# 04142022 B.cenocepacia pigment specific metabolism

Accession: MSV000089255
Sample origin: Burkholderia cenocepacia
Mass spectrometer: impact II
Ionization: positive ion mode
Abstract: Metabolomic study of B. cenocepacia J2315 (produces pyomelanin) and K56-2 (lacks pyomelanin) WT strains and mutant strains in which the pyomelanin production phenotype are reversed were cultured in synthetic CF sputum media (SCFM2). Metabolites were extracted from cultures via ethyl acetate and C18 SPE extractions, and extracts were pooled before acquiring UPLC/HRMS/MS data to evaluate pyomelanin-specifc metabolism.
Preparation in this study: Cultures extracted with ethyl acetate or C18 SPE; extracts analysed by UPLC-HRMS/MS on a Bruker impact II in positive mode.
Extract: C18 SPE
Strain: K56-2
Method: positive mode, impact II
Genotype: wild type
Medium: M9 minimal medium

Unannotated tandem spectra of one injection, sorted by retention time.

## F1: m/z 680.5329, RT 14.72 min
mz,intensity
353.2662,999
350.2577,559
515.3959,285
350.7596,232
354.2696,208
515.8972,182
231.1432,110
516.3989,57
351.2617,56

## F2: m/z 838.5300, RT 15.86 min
mz,intensity
838.5297,999
356.1734,192
328.1431,104
652.3942,96
326.1758,71
765.4746,67
583.3370,64
283.1219,59
443.2445,58
425.2315,58
212.2008,57
680.4264,48
397.2008,39
653.3966,37
298.1439,36
255.0907,35
234.1828,31
415.2129,31
357.1777,28
510.2855,27
199.1439,24
584.3390,22
426.2375,22
184.1686,21

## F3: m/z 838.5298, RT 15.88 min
mz,intensity
838.5313,999
356.1743,231
328.1429,124
652.3952,105
326.1762,85
283.1210,72
425.2317,68
583.3398,67
443.2419,60
212.2003,58
680.4255,52
397.1992,51
298.1451,47
765.4794,46
255.0902,45
415.2109,37
653.3953,35
492.2734,33
234.1849,30
611.3644,30
584.3405,28
357.1785,26
184.1679,22
199.1445,22
510.2827,21
565.3254,18
206.1529,17
188.0485,17

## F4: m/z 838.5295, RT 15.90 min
mz,intensity
838.5302,999
356.1738,230
328.1430,127
652.3956,119
326.1750,76
583.3361,75
283.1215,71
425.2310,69
443.2420,60
765.4789,58
212.2010,55
680.4269,52
397.2000,47
298.1438,46
653.4005,40
255.0888,37
415.2124,35
357.1766,35
611.3679,33
565.3256,31
492.2722,27
766.4824,24
184.1693,23
234.1834,20
510.2851,19
584.3406,18
681.4293,17
100.9782,17
329.1444,17
206.1518,15
426.2316,14
338.1623,14
444.2447,13
170.0375,13
535.3290,12

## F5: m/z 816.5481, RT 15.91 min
mz,intensity
543.3436,999
316.1811,939
288.1499,541
571.3755,476
334.1919,381
544.3469,287
212.2011,230
306.1607,169
317.1844,138
572.3785,134
184.1698,81
403.2492,74
289.1527,65
385.2389,46
335.1956,44
290.1916,44
375.2199,36
545.3462,35
272.1805,35
213.2044,34
357.2068,31
360.1819,31

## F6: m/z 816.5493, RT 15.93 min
mz,intensity
543.3437,999
316.1811,949
288.1499,573
571.3749,487
334.1917,398
544.3472,281
212.2009,262
306.1606,151
317.1839,139
572.3779,124
403.2500,85
184.1700,80
289.1526,75
335.1944,60
385.2384,42
375.2169,42
290.1901,41
213.2035,38
272.1819,38
545.3487,37
360.1812,31
357.2084,30

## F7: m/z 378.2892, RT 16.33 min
mz,intensity
378.2885,999
341.3066,375
131.0014,320
267.2677,193
112.0282,177
341.2357,160
323.2265,113
95.0855,106

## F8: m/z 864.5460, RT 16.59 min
mz,intensity
864.5441,999
356.1734,229
678.4091,113
680.4250,110
354.1578,108
212.2032,86
609.3555,79
791.4897,73
443.2443,67
425.2315,61
326.1782,57
283.1208,56
357.1775,52

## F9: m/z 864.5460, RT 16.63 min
mz,intensity
864.5453,999
356.1746,237
354.1588,103
425.2322,82
326.1768,77
678.4102,77
609.3539,75
443.2434,70
680.4244,54
283.1211,48
791.4947,45
212.2029,43
611.3706,37
441.2272,31
210.1851,31
423.2193,30
679.4149,29
357.1778,21
281.1033,21
610.3559,21

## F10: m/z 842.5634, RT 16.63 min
mz,intensity
569.3598,999
316.1813,843
314.1655,699
571.3750,571
334.1918,362
570.3633,289
212.2008,228
332.1758,204
210.1853,175
572.3787,125
315.1678,95
317.1863,91
403.2501,86
335.1939,48
401.2336,46
385.2395,41
272.1789,40
290.1914,33
333.1821,32

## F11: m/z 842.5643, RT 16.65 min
mz,intensity
569.3594,999
316.1813,800
314.1655,609
571.3749,559
334.1924,329
570.3625,290
212.2007,203
332.1768,157
210.1848,139
317.1839,121
572.3781,114
403.2509,76
315.1693,72
385.2394,47
401.2359,44
335.1962,41
290.1906,34

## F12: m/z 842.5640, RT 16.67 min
mz,intensity
569.3597,999
316.1814,826
314.1659,630
571.3749,470
334.1919,333
570.3636,291
332.1763,200
212.2008,196
210.1853,158
572.3774,120
317.1844,115
315.1685,84
403.2498,74
385.2395,53
335.1946,47
401.2339,39
333.1778,33
288.1760,32
290.1916,31

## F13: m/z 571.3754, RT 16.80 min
mz,intensity
571.3749,999
316.1812,424
212.2012,322
334.1924,223
296.1949,201
222.1282,176
144.1382,132
127.1119,120
272.1814,108
254.1684,89
223.1411,85
317.1846,84
403.2499,82
186.1061,79
290.1904,71
179.1294,69
385.2383,65
211.1179,64
244.2140,54

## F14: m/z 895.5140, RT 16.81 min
mz,intensity
895.5148,999
337.1179,175
338.1275,157
265.1894,136
336.1113,124
250.1781,115
234.1837,102
893.5143,100
368.1236,93
232.1674,70
355.1292,67
248.1622,66
256.0606,61
254.0462,60
236.0338,55
278.1857,53
354.1209,52
294.1800,43

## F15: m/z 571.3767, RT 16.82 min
mz,intensity
571.3740,999
316.1816,420
212.2006,349
334.1915,270
222.1280,208
127.1121,158
272.1805,149
144.1388,135
254.1692,107
296.1947,104
290.1905,96
186.1066,87
204.1182,77
403.2484,76
317.1845,69
223.1401,63
218.1331,47
234.1275,44
335.1968,43
86.0960,39
213.2045,37
273.1831,35
156.1381,34
360.1833,32

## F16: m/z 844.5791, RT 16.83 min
mz,intensity
571.3747,999
316.1809,970
334.1916,335
572.3775,297
212.2009,199
317.1838,134
403.2494,88
385.2391,58
335.1942,50
573.3801,43
290.1898,34
360.1822,30

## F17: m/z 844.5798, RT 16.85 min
mz,intensity
316.1809,999
571.3753,987
334.1919,303
572.3781,301
212.2008,183
317.1845,142
403.2496,87
385.2386,59
573.3809,47
335.1954,42
290.1911,38

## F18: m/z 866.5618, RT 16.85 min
mz,intensity
866.5609,999
356.1740,344
680.4255,183
611.3677,122
425.2309,116
326.1758,106
283.1207,100
443.2427,84
212.2012,69
681.4278,58
793.5086,52
357.1773,48
593.3580,36
234.1823,36
612.3704,32
538.3180,32
520.3066,28
794.5095,22
444.2460,22
596.3347,20
312.1714,20
426.2350,20
338.1628,18
563.3589,17
316.1816,16
352.1784,14
327.1792,14
308.1658,13
571.3738,12
284.1253,12
572.3784,12
188.0470,12
682.4329,12
213.2030,12
358.1681,11
479.2658,11

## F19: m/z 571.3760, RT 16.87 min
mz,intensity
571.3749,999
316.1811,513
212.2010,344
334.1921,236
127.1119,161
222.1284,160
272.1799,148
144.1382,119
254.1697,117
290.1911,115
403.2503,97
186.1071,84
204.1182,83
317.1854,60
156.1386,50
385.2382,47
213.2045,45
218.1343,42
234.1284,39
216.1173,32
236.1600,30
335.1952,29
286.1823,27
298.1711,26
86.0968,26
360.1822,25
273.1835,23
296.1942,23
304.1926,22
404.2513,21
248.1195,20
255.1724,20
223.1349,18
200.1228,18

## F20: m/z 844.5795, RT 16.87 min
mz,intensity
316.1809,999
571.3754,988
572.3782,291
334.1916,269
212.2008,173
317.1841,145
403.2498,82
385.2389,70
573.3820,46
335.1944,37
272.1802,30

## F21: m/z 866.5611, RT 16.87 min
mz,intensity
866.5610,999
356.1735,384
680.4255,195
611.3684,143
425.2314,138
326.1758,128
283.1210,108
443.2428,102
681.4292,73
212.2009,72
793.5099,59
357.1766,56
612.3710,40
593.3578,36
234.1822,33
538.3154,31
520.3049,30
794.5125,28
426.2342,28
316.1813,25
444.2448,24
338.1628,24
563.3577,22
596.3372,21
312.1728,21
327.1789,19
571.3773,18
479.2648,18
308.1657,15
352.1797,13
213.2050,12
492.2770,12
572.3806,12

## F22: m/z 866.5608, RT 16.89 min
mz,intensity
866.5616,999
356.1734,373
680.4250,194
425.2313,136
611.3681,133
326.1758,121
443.2419,96
283.1208,92
212.2009,74
681.4282,70
793.5096,62
357.1765,55
612.3704,44
234.1828,38
538.3155,34
593.3584,33
316.1808,33
520.3052,29
426.2347,27
338.1633,27
571.3762,24
596.3347,21
794.5103,21
563.3599,19
327.1796,18
444.2435,18
479.2652,17
284.1237,14
352.1778,14
594.3574,13
682.4336,12
308.1658,12
100.9789,12
213.2052,12
317.1843,12
572.3791,12

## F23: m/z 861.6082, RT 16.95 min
mz,intensity
571.3743,999
316.1807,862
572.3780,297
334.1915,287
356.1741,192
212.2005,155
317.1847,109
680.4256,100
611.3677,88
403.2498,74
326.1753,72
425.2318,56
283.1215,50
443.2410,48
573.3802,43
793.5050,41
335.1951,37
385.2373,32

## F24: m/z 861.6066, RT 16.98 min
mz,intensity
571.3765,999
316.1817,801
334.1925,377
572.3791,326
356.1740,257
212.2007,216
680.4250,133
317.1850,124
611.3694,103
425.2328,78
443.2427,77
326.1751,74
403.2491,72
793.5073,68
283.1212,62
335.1982,59
573.3792,51
272.1807,34

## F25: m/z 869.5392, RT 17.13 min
mz,intensity
596.3335,999
866.5596,613
867.5632,554
597.3356,416
212.2016,265
356.1742,224
484.2703,214
372.2064,193
466.2614,187
406.2645,150
336.1858,148
438.2559,122
869.5369,121
436.2622,100
485.2735,100
424.2775,99
354.1977,94
283.1219,91
680.4282,86
326.1762,86
454.2718,84
598.3358,83
594.3438,71
468.2509,71
407.2655,70
566.3342,70
611.3683,69
467.2627,69
443.2407,54

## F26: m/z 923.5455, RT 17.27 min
mz,intensity
923.5464,999
921.5389,164
336.1103,132
338.1259,119
337.1184,110
265.1892,90
234.1838,78
368.1259,74
250.1790,64
256.0629,59
365.1519,53
364.1413,52
354.1231,49
248.1620,46
238.0485,41
178.1207,39
262.2145,33
293.2181,32
92.0469,31
129.9325,30
198.9903,28

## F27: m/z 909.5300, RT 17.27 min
mz,intensity
909.5311,999
337.1204,129
336.1124,124
256.0606,88
338.1278,88
265.1889,80
368.1279,78
234.1825,72
250.1770,61
254.0439,60
294.1804,50

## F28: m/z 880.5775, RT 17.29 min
mz,intensity
880.5751,999
356.1737,207
694.4398,156
370.1894,112
283.1215,88
326.1778,67
625.3826,65
457.2579,59
439.2478,49
611.3682,48
212.2013,46
695.4424,46
425.2296,45
807.5239,43
443.2433,33
357.1750,28
340.1920,25
808.5259,21
538.3141,18
248.1982,18

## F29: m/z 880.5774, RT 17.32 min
mz,intensity
880.5762,999
356.1734,246
694.4407,145
370.1893,110
283.1208,92
625.3852,79
326.1760,70
695.4451,63
611.3687,57
457.2595,53
439.2465,49
807.5264,43
425.2311,41
212.2011,37
443.2428,34
626.3886,25
340.1898,25
357.1778,23
226.2180,23
234.1823,23
607.3765,21
793.5093,20

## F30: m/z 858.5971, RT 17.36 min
mz,intensity
316.1819,999
585.3906,972
571.3749,584
330.1975,464
334.1920,454
586.3944,326
212.2006,226
348.2080,213
572.3782,150
317.1852,120
226.2168,102
403.2489,89
417.2659,73
331.2010,72
587.3937,61
335.1956,57
399.2522,42
290.1890,37
360.1832,35

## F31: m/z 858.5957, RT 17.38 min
mz,intensity
585.3915,999
316.1814,901
571.3755,496
334.1926,422
330.1968,408
586.3948,330
348.2098,252
212.2017,216
572.3790,134
317.1849,125
226.2169,103
331.1987,84
403.2500,77
335.1953,66
417.2675,61
290.1907,46
399.2541,39
272.1817,37
213.2036,33

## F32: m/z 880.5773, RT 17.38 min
mz,intensity
880.5784,999
356.1747,190
694.4406,106
370.1900,77
283.1227,75
625.3795,69
326.1746,66
807.5242,58
425.2326,57
443.2427,51
357.1775,50
680.4287,50
611.3713,48
695.4439,46
439.2448,44
212.2016,43
457.2589,39
234.1813,26

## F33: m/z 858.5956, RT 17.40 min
mz,intensity
585.3904,999
316.1810,892
571.3752,522
330.1964,457
334.1925,423
586.3935,265
212.2006,228
348.2076,227
572.3781,173
317.1847,114
226.2159,112
403.2502,72
335.1933,62
331.1991,59
417.2646,45
587.3940,41
385.2376,37
360.1811,34
557.3605,34
272.1806,33
290.1920,32

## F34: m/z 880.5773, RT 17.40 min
mz,intensity
880.5769,999
356.1740,169
694.4423,100
370.1891,92
807.5258,73
625.3843,71
326.1762,69
425.2309,55
283.1200,54
443.2439,48
680.4231,43
611.3669,41
695.4443,35
357.1780,34
212.2031,25
226.2176,25

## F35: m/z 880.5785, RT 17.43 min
mz,intensity
880.5775,999
356.1737,226
370.1906,104
694.4399,104
625.3831,75
283.1224,71
326.1764,68
425.2302,58
443.2416,56
807.5236,54
695.4434,42
611.3702,40
680.4258,39
212.2018,38
357.1766,32
226.2173,31
808.5283,29
297.1370,25

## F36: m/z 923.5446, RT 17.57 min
mz,intensity
923.5454,999
921.5385,250
336.1118,128
338.1238,105
337.1199,96
265.1884,77
250.1769,75
256.0626,71
234.1818,59
322.1116,54

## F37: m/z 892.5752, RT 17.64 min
mz,intensity
892.5775,999
356.1736,124
354.1572,84
706.4412,67
384.2039,60
708.4551,54
637.3847,51
819.5262,48
283.1196,46
425.2300,39
678.4082,38
326.1746,33
382.1895,31
639.3997,30
443.2428,30
609.3526,26
212.2006,23
324.1593,19

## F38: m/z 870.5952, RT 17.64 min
mz,intensity
597.3906,999
316.1811,924
314.1650,697
599.4046,643
569.3593,507
334.1923,393
344.2114,338
598.3921,318
571.3735,307
362.2220,213
332.1770,198
342.1964,198
212.2001,193
570.3599,165
600.4085,135
210.1848,134
360.2085,121
317.1841,115
315.1696,112
240.2323,100
403.2477,89
572.3766,84
238.2169,66
401.2330,53
290.1913,51
335.1927,51
385.2381,50
345.2156,50

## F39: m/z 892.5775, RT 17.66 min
mz,intensity
892.5775,999
356.1743,147
354.1584,78
384.2057,63
706.4449,58
708.4570,57
443.2422,51
425.2310,45
326.1756,44
819.5251,39
639.3983,36
678.4096,35
212.2010,33
609.3553,33
637.3828,29
283.1208,28
471.2752,27
382.1883,23
357.1774,22
820.5276,22
354.2063,21
453.2619,20
311.1515,20

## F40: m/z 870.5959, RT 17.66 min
mz,intensity
597.3905,999
314.1652,888
316.1816,854
599.4066,805
569.3599,700
334.1926,458
344.2125,393
598.3948,355
571.3763,299
362.2231,291
332.1767,278
570.3635,192
210.1851,185
342.1984,182
212.2016,180
600.4087,153
240.2323,148
317.1830,124
360.2084,111
315.1703,107
403.2498,88
401.2362,73
431.2816,71
335.1960,69
345.2172,58
290.1912,58
572.3764,57
272.1781,52
